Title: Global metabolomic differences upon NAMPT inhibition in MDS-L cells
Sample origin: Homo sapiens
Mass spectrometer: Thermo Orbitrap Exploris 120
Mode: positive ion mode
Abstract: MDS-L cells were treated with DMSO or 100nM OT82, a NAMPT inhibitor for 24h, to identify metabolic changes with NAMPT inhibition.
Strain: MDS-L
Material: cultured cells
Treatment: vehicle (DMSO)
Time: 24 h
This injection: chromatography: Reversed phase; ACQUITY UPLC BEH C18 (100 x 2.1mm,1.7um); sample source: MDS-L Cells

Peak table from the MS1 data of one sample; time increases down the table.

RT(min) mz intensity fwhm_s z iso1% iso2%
2.77 109.076 2.6e4 4 - - -
2.77 338.342 3.2e5 5 1 21 4
2.77 532.390 1.2e5 3 1 18 -
2.77 374.303 8.7e4 2 1 32 -
2.78 570.458 3.6e5 3 1 35 7
2.78 575.413 2.6e5 3 - - -
2.78 576.332 1.3e5 4 - - -
2.78 553.257 1.2e5 3 1 31 -
2.78 838.839 1.1e5 28 - - -
2.78 746.565 6.2e4 3 1 49 -
2.78 554.463 6.0e4 4 - - -
2.78 751.518 5.7e4 2 1 48 -
2.78 598.489 3.9e4 3 1 54 -
2.78 96.068 3.7e4 3 - - -
2.78 569.231 2.7e4 4 - - -
2.78 707.492 6.0e4 2 1 49 -
2.78 561.238 2.6e4 1 - - -
2.79 702.537 9.8e4 2 1 45 -
2.79 584.314 2.9e4 2 - - -
2.79 531.387 3.7e5 3 - - -
2.79 510.437 1.6e5 3 1 31 -
2.79 828.810 3.1e4 29 - - -
2.79 555.466 2.8e4 4 - - -
2.79 466.410 2.8e5 3 1 31 -
2.79 121.966 1.7e5 26 - - -
2.79 110.522 4.4e4 4 - - -
2.80 658.511 1.6e5 2 - - -
2.80 377.326 1.3e5 4 1 24 -
2.80 663.466 9.6e4 2 1 42 -
2.80 103.956 9.3e4 20 - - -
2.80 195.123 4.4e4 3 - - -
2.80 772.526 2.6e4 22 - - -
2.80 145.170 1.5e5 11 - - -
2.80 118.086 9.6e4 30 - - -
2.80 744.852 4.9e4 23 - - -
2.80 448.363 3.4e4 2 - - -
2.81 123.964 9.8e4 60 - - -
2.81 425.288 6.8e4 2 1 26 -
2.81 577.336 4.5e4 4 1 23 -
2.81 423.388 1.9e5 4 1 16 -
2.81 619.440 1.8e5 2 1 33 -
2.81 676.865 5.0e4 11 - - -
2.82 311.256 2.4e5 4 1 19 -
2.82 151.096 5.0e4 3 - - -
2.82 421.352 2.6e4 3 - - -
2.83 103.956 8.3e4 7 - - -
2.84 83.061 3.3e5 1 - - -
2.84 99.055 2.1e5 1 - - -
2.84 111.092 9.1e4 1 - - -
2.84 97.076 8.4e4 2 - - -
2.84 110.071 7.1e4 3 - - -
2.84 582.208 3.4e5 1 1 43 29
2.84 350.327 2.9e5 3 1 21 -
2.84 554.176 1.7e5 1 1 50 26
2.84 145.170 1.4e5 3 - - -
2.84 575.106 1.3e5 2 1 37 30
2.84 140.082 1.2e5 2 - - -
2.84 123.079 8.8e4 2 - - -
2.84 333.300 7.8e4 3 1 16 -
2.84 371.101 6.8e4 1 - - -
2.84 98.071 5.6e4 2 - - -
2.84 429.261 4.9e4 2 1 27 -
2.84 107.061 4.0e4 2 - - -
2.84 450.379 3.5e4 2 - - -
2.84 528.438 3.1e4 1 - - -
2.84 441.189 2.6e4 27 - - -
2.84 502.293 4.2e4 9 - - -
2.84 240.181 2.5e4 14 - - -
2.85 83.061 3.5e5 1 - - -
2.85 99.055 3.1e5 1 - - -
2.85 111.092 1.1e5 1 - - -
2.85 149.082 3.1e4 3 - - -
2.87 179.093 5.4e4 2 - - -
2.87 202.109 2.6e4 2 - - -
2.87 161.082 2.4e4 5 - - -
2.87 488.447 8.1e4 4 1 31 -
2.87 460.415 2.7e4 4 - - -
2.88 110.522 5.8e4 2 - - -
2.88 465.370 6.6e4 4 1 32 -
2.89 110.522 2.8e4 1 - - -
2.90 99.055 2.4e5 1 - - -
2.90 111.020 1.4e5 2 - - -
2.91 145.170 1.4e5 3 - - -
2.92 672.526 3.3e4 4 1 37 -
2.93 110.522 4.8e4 4 - - -
2.93 628.500 5.5e4 4 1 36 -
2.93 633.455 3.2e4 4 - - -
2.94 83.061 2.6e5 1 - - -
2.94 589.429 6.3e4 4 - - -
2.94 101.035 3.6e4 1 - - -
2.94 584.474 9.8e4 4 1 37 -
2.94 376.319 3.6e4 2 1 25 -
2.95 111.020 1.3e5 2 - - -
2.95 546.406 3.0e4 4 - - -
2.96 540.447 1.6e5 4 1 32 6
2.96 99.055 3.1e5 1 - - -
2.96 87.092 1.7e5 7 - - -
2.96 111.092 7.9e4 3 - - -
2.96 95.061 4.1e4 1 - - -
2.97 682.400 5.3e4 2 1 40 -
2.97 659.324 4.0e4 2 1 47 -
2.97 501.377 1.8e5 4 1 31 -
2.97 496.421 1.7e5 4 1 30 6
2.97 110.522 4.0e4 3 - - -
2.97 256.264 2.5e4 2 - - -
2.98 452.395 1.4e5 4 1 25 -
2.98 103.956 7.9e4 5 - - -
2.99 85.076 4.1e5 1 - - -
2.99 457.350 4.0e5 4 1 25 5
2.99 99.055 3.3e5 1 - - -
2.99 83.061 3.1e5 1 - - -
2.99 408.368 1.7e5 4 1 21 -
2.99 145.170 1.6e5 11 - - -
2.99 111.020 1.5e5 12 - - -
2.99 545.403 9.9e4 4 - - -
2.99 111.092 8.7e4 1 - - -
2.99 153.113 7.0e4 4 - - -
2.99 113.108 6.9e4 1 - - -
2.99 480.426 5.2e4 4 1 35 -
2.99 524.452 4.7e4 4 - - -
2.99 167.129 3.8e4 4 - - -
2.99 391.342 3.6e4 2 1 22 -
2.99 125.107 3.5e4 2 - - -
2.99 413.324 3.9e5 4 1 22 4
2.99 436.400 1.9e5 4 1 26 5
3.00 121.966 1.4e5 19 - - -
3.01 369.298 3.9e5 4 1 20 3
3.01 392.374 2.6e5 4 1 20 3
3.01 364.342 6.6e4 5 1 27 -
3.02 325.271 1.0e5 4 1 22 -
3.02 99.055 4.7e5 1 - - -
3.02 113.071 4.1e5 1 - - -
3.02 83.061 2.9e5 1 - - -
3.02 87.092 2.2e5 1 - - -
3.02 128.118 1.8e5 9 - - -
3.02 126.103 1.2e5 3 - - -
3.02 98.071 8.4e4 1 - - -
3.02 163.098 8.2e4 1 - - -
3.02 111.092 8.0e4 1 - - -
3.02 112.087 6.0e4 2 - - -
3.02 95.061 5.1e4 1 - - -
3.02 107.061 4.5e4 1 - - -
3.02 155.129 3.9e4 2 - - -
3.02 169.145 3.3e4 2 - - -
3.02 114.103 3.1e4 2 - - -
3.02 148.087 2.7e4 1 - - -
3.02 97.076 9.0e4 1 - - -
3.02 103.956 8.8e4 1 - - -
3.03 110.522 3.1e4 1 - - -
3.05 659.288 9.1e4 2 1 35 -
3.06 99.055 3.0e5 2 - - -
3.06 123.079 9.9e4 2 - - -
3.06 111.092 6.8e4 2 - - -
3.06 682.364 5.9e4 2 1 45 -
3.06 179.093 5.5e4 2 - - -
3.06 122.071 4.7e4 4 - - -
3.06 96.068 3.5e4 5 - - -
3.06 161.082 2.9e4 2 - - -
3.06 149.082 2.8e4 3 - - -
3.06 700.314 8.4e4 2 1 34 -
3.08 83.061 2.1e5 2 - - -
3.08 87.092 1.6e5 5 - - -
3.08 128.118 1.2e5 5 - - -
3.08 126.103 8.2e4 5 - - -
3.08 97.076 6.4e4 4 - - -
3.08 110.522 4.4e4 7 - - -
3.09 99.055 3.0e5 2 1 4 -
3.09 140.082 9.1e4 5 - - -
3.09 98.071 5.8e4 3 - - -
3.09 376.319 4.9e4 2 1 20 -
3.09 138.103 2.6e4 5 - - -
3.09 408.309 1.4e5 2 1 23 -
3.09 431.384 6.0e4 2 1 25 -
3.09 226.180 3.2e4 2 - - -
3.10 250.178 3.9e4 48 - - -
3.11 85.076 3.8e5 3 - - -
3.11 99.055 2.1e5 1 - - -
3.11 83.061 2.1e5 1 - - -
3.11 95.061 3.7e4 2 - - -
3.11 508.857 2.8e4 3 2 45 -
3.11 136.087 2.4e4 5 - - -
3.11 112.087 4.7e4 2 - - -
3.11 110.071 4.4e4 2 - - -
3.11 809.587 4.1e4 4 - - -
3.11 832.584 2.7e4 4 1 53 -
3.12 486.844 2.6e4 2 2 51 -
3.13 103.956 9.2e4 11 - - -
3.13 464.831 3.4e4 3 2 46 -
3.14 145.170 1.6e5 7 - - -
3.15 408.309 8.4e4 2 - - -
3.15 228.196 3.0e4 3 1 19 -
3.15 445.295 2.5e4 1 2 50 -
3.17 111.020 1.0e5 2 - - -
3.17 110.522 3.3e4 3 - - -
3.20 113.071 3.4e5 2 - - -
3.20 83.061 3.3e5 1 - - -
3.20 99.055 3.3e5 1 - - -
3.20 87.092 2.5e5 2 - - -
3.20 128.118 2.4e5 2 - - -
3.20 140.082 1.2e5 3 - - -
